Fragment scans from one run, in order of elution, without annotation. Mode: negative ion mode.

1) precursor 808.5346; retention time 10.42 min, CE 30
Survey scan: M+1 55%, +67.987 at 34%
m/z        Intensität
=====================
288.2927   100
241.2174   29
152.1958   7
128.0090   7
156.9470   7
214.8179   6
453.0176   6
162.1454   6
240.7939   6
164.2010   6
162.1522   6
82.0542    6
67.8998    6

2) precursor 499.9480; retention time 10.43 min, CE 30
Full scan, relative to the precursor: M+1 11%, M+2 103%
m/z        Intensität
=====================
210.8029   100
61.9873    18
210.8140   15
263.9565   10
381.2260   9
265.9254   9
496.3910   8
162.1464   8
124.0202   8
248.2689   7
116.0068   7
224.2207   7
102.0484   7
212.8851   7
203.0518   7

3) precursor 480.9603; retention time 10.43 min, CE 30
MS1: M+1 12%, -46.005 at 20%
m/z        Intensität
=====================
59.0127    100
451.4527   30
238.9115   15
157.1782   14
287.8714   14
221.1050   13
474.0102   13
202.1612   13
91.1275    13
106.0370   12

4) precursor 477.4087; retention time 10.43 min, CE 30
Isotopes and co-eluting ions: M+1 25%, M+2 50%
m/z        Intensität
=====================
235.8052   100
128.1499   92
93.0024    89
86.1028    83
240.9707   78
232.7435   78
105.0354   75
97.0813    71

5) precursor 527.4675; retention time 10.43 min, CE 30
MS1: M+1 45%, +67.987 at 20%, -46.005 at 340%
m/z        Intensität
=====================
527.4655   100
93.0166    52
238.1172   22
207.7799   18
361.2864   17
65.0435    14

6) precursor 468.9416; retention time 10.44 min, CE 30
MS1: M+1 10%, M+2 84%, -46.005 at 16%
m/z        Intensität
=====================
424.4238   100
391.0583   93
446.9032   91
282.0949   91
213.9450   90
454.8030   79
81.0391    76
443.9724   73
105.0701   69

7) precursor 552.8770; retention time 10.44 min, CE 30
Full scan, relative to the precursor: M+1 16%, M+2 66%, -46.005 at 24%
m/z        Intensität
=====================
510.2615   100
211.2619   89
138.8884   80
483.2744   77
53.9195    77

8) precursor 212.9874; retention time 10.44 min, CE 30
m/z        Intensität
=====================
128.0091   100
168.9886   41
118.9232   38
112.9845   12
169.1225   5
126.9312   4

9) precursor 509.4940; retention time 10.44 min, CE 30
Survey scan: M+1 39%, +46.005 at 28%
m/z        Intensität
=====================
59.0126    100
509.4937   51
479.4841   27
283.2130   26
147.0027   22
147.1932   19
51.0672    18

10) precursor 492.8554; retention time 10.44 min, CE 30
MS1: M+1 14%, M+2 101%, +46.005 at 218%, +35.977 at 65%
m/z        Intensität
=====================
214.5420   100
302.5933   40
105.4889   30
73.1315    28
197.5060   27
184.5641   26
50.5801    26
51.3573    25
61.5834    24
70.7584    24
60.1870    24

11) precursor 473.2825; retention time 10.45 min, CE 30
m/z        Intensität
=====================
473.2829   100
162.1237   9
310.8407   8
263.0340   8
183.0247   7
60.9136    7
74.0113    7
90.8675    7
65.0122    6
79.9597    6

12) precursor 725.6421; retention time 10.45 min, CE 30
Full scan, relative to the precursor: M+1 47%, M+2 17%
m/z        Intensität
=====================
687.3221   100
429.8810   99
595.7290   87
678.7327   81
572.7307   78
220.1643   77
584.6872   76
437.1585   76

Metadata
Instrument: Thermo Q Exactive HF-X Orbitrap
Preparation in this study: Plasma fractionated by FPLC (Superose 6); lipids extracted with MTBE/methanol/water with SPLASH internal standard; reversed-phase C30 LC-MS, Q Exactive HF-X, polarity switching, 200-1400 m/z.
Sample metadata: run type: pooled QC; method: reversed phase C30, polarity switching; sample source: Plasma VLDL Fraction; sec fraction: QC Pool; material: Blood (plasma)
Project: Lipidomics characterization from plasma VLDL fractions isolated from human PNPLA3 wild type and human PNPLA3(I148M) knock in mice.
